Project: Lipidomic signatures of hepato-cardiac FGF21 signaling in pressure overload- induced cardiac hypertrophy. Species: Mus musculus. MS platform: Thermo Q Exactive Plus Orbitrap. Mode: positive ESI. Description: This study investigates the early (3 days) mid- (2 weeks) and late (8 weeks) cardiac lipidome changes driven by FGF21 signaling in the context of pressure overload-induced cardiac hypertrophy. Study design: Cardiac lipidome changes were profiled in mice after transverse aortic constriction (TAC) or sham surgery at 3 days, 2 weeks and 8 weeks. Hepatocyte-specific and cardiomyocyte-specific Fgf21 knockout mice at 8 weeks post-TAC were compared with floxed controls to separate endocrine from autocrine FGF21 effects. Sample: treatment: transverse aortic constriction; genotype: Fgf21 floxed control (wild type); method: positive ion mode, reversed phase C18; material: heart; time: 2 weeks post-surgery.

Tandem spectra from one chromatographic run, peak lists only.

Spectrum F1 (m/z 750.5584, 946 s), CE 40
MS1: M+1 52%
Peak m/z   RA
88.1126    100

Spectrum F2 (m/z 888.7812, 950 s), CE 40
Peak m/z   RA
67.0549    100
74.0972    74
79.0549    57
81.0705    82
88.1126    80
95.0863    69
264.2693   75
428.2917   57
430.1509   40

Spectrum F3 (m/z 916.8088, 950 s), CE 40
Peak m/z   RA
88.1126    100

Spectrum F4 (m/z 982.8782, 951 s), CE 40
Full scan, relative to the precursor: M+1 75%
Peak m/z   RA
85.1017    15
102.1280   100

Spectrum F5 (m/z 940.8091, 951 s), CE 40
Peak m/z   RA
225.9140   21
264.2679   100
317.8736   26
389.7980   23
485.3022   31
683.3894   30
757.9708   26
932.1420   27

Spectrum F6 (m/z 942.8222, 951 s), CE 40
Peak m/z   RA
88.1126    100

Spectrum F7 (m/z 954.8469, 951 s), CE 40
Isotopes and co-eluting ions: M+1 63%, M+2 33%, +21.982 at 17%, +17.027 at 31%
Peak m/z   RA
74.0971    100

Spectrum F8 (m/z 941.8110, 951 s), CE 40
Peak m/z   RA
81.0704    28
184.1310   22
264.2679   100
265.2706   51

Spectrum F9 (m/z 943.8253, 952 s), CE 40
Peak m/z   RA
88.1126    100
89.1158    8

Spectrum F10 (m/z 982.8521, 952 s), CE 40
Peak m/z   RA
85.1017    14
102.1281   100

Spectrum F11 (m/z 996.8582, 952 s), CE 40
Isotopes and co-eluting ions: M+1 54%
Peak m/z   RA
88.1126    26
89.1158    4
99.0809    7
116.1072   100
116.1433   3

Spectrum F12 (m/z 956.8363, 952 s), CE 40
Peak m/z   RA
74.0971    17
75.1004    2
85.1017    15
102.1281   100

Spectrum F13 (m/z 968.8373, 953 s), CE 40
Peak m/z   RA
88.1126    100

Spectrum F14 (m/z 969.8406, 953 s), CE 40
Peak m/z   RA
88.1126    100
89.1157    9

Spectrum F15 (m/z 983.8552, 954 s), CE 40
Peak m/z   RA
85.1017    16
102.1281   100
103.1313   11

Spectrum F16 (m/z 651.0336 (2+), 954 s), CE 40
Peak m/z   RA
91.0549    18
93.0701    7
95.0860    25
102.0917   73
103.0946   6
105.0700   9
107.0860   6
109.1013   6
121.1014   8
123.1169   33
131.0854   9
145.0489   23
202.1074   27
284.1852   6
311.2940   71
311.3276   7
312.2961   19
368.3515   100
369.3545   27
651.0333   77
851.6356   19
852.6309   17

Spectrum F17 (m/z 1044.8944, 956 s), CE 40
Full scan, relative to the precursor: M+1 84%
Peak m/z   RA
88.1126    100

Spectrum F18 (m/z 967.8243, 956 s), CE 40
Peak m/z   RA
74.0971    3
81.0705    3
88.1126    100
89.1158    7
950.7843   2

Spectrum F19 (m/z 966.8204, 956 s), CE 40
Peak m/z   RA
69.0707    3
69.9403    3
74.0971    4
79.0553    2
88.1126    100
95.0861    4
109.1010   3
181.0793   2
211.8023   3
409.1046   3
949.7740   5

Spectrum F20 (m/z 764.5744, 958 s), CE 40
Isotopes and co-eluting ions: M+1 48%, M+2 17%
Peak m/z   RA
60.0816    8
102.1280   100

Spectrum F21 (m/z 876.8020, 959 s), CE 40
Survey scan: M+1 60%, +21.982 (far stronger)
Peak m/z   RA
67.0550    63
69.0708    44
70.0439    46
76.0658    33
81.0705    50
88.1124    100
95.0859    44
102.1284   45
184.0740   45
291.3098   41
691.2089   49
782.3391   47

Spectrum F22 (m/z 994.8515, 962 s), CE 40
Peak m/z   RA
71.0863    2
88.1126    100
102.1281   2

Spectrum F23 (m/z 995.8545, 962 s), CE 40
Peak m/z   RA
71.0863    2
88.1126    100
89.1158    8
102.1281   3

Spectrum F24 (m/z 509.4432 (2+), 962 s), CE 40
Peak m/z   RA
71.0862    9
81.0703    26
84.0812    20
88.1125    21
95.0860    15
102.0917   49
123.1171   28
157.4308   6
228.4863   6
311.2938   65
312.2950   9
312.5155   6
367.3058   10
368.3507   55
369.3586   6
385.7869   6
412.8159   7
509.4406   100
568.4541   11
636.4437   7
707.1407   6
959.1459   7

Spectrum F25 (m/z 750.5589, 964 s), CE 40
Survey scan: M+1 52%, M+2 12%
Peak m/z   RA
88.1126    100

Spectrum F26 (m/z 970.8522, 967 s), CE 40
Peak m/z   RA
88.1126    100

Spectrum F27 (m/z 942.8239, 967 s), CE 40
Peak m/z   RA
86.9294    84
109.0166   100
461.0600   75
649.9069   88
735.0918   83
882.2560   96

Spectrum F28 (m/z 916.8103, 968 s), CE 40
Peak m/z   RA
79.4071    93
81.6055    76
99.5542    74
108.5585   69
118.1615   74
164.8523   79
356.0214   100
456.6140   85
582.5483   95

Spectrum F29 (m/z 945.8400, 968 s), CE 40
Peak m/z   RA
88.1126    100
89.1158    9

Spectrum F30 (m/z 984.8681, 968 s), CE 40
Peak m/z   RA
74.0971    3
85.1017    15
102.1280   100

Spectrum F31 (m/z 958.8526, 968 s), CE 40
Peak m/z   RA
74.0971    9
85.1017    16
102.1281   100

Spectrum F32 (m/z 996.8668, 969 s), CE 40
Peak m/z   RA
88.1126    100

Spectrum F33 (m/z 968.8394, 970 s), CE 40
Peak m/z   RA
74.0969    100
81.0703    41
88.1126    76
95.0857    44
139.1763   31
139.9455   33
250.8122   37
339.7832   36
607.2451   35
647.7180   38
740.9301   32

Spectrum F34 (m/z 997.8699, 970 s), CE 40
Peak m/z   RA
88.1126    100
89.1157    9

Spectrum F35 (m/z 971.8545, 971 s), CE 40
Peak m/z   RA
88.1125    100
89.1157    8

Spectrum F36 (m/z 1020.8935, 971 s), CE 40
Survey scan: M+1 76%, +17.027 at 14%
Peak m/z   RA
88.1126    100

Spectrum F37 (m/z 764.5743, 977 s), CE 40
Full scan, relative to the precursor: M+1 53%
Peak m/z   RA
60.0816    10
102.1281   100

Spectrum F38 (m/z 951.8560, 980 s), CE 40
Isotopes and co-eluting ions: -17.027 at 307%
Peak m/z   RA
67.0550    43
69.0705    66
79.0548    59
80.0582    32
81.0245    30
81.0703    73
83.0860    33
88.1127    94
89.1156    33
91.0547    38
95.0860    58
105.0698   33
109.1014   37
116.1068   32
121.1016   50
330.9617   32
605.5511   72
606.5524   100
650.5219   47
652.5409   37
775.4066   34
788.0542   33

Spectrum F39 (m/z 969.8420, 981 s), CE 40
Peak m/z   RA
67.0548    86
69.0704    43
71.0861    44
79.0548    48
81.0702    69
88.1124    74
91.0547    57
93.0703    72
95.0859    71
102.1283   100
168.9782   31
269.3221   29
381.4468   33
399.2442   39
603.5329   44
632.7356   42
893.1806   41

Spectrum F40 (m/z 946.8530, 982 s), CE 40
Peak m/z   RA
88.1126    100

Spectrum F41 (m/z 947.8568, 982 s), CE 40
Peak m/z   RA
88.1126    100
89.1158    9

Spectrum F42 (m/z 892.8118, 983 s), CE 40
Peak m/z   RA
69.0705    52
81.0705    64
88.1125    92
95.0862    100
130.9254   51
163.0165   60
528.9119   66
806.0740   74

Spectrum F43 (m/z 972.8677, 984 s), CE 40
Peak m/z   RA
88.1126    100

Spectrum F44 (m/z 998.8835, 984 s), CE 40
Peak m/z   RA
88.1126    100

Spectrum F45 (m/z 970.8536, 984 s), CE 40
Peak m/z   RA
74.9890    46
75.9247    50
88.1129    55
102.1282   100
666.0250   47
926.6807   69

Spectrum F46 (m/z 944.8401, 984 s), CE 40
Peak m/z   RA
88.1128    100
102.1284   80
182.1614   63
296.2561   74
440.9252   74
465.2941   75
509.8310   100
899.5038   82

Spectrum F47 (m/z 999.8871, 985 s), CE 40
Peak m/z   RA
88.1126    100
89.1158    8

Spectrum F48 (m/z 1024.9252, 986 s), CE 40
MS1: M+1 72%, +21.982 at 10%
Peak m/z   RA
88.1126    100
102.1279   2

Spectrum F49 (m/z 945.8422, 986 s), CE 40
Peak m/z   RA
88.1126    100
102.1278   57
109.1017   62
124.1138   53
333.6877   55
358.3280   49
681.4467   57

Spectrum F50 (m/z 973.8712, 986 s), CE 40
Peak m/z   RA
71.0863    2
88.1126    100
89.1158    8

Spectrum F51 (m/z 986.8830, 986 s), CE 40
Peak m/z   RA
74.0971    8
85.1017    20
88.1126    4
102.1281   100

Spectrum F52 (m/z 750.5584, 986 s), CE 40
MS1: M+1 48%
Peak m/z   RA
88.1126    100

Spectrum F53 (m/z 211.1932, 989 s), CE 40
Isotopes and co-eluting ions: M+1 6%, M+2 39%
Peak m/z   RA
88.1126    100
151.1122   3

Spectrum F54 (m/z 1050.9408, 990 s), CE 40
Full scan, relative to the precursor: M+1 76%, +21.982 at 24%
Peak m/z   RA
88.0761    2
88.1125    100
102.1282   5

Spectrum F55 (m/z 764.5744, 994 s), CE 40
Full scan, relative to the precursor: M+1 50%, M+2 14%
Peak m/z   RA
60.0816    9
102.1280   100

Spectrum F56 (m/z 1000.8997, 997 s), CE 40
Peak m/z   RA
88.1126    100

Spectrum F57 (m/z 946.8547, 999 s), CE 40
Peak m/z   RA
67.0548    67
81.0703    64
88.1126    100
241.0711   52
618.5788   57
636.0159   54
803.3842   47
899.9893   59

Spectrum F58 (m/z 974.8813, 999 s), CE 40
Peak m/z   RA
88.1125    100

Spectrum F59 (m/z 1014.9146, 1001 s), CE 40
Peak m/z   RA
74.0971    3
85.1017    20
88.1126    2
102.1281   100

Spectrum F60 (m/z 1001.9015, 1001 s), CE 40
Peak m/z   RA
88.1126    100
89.1158    8
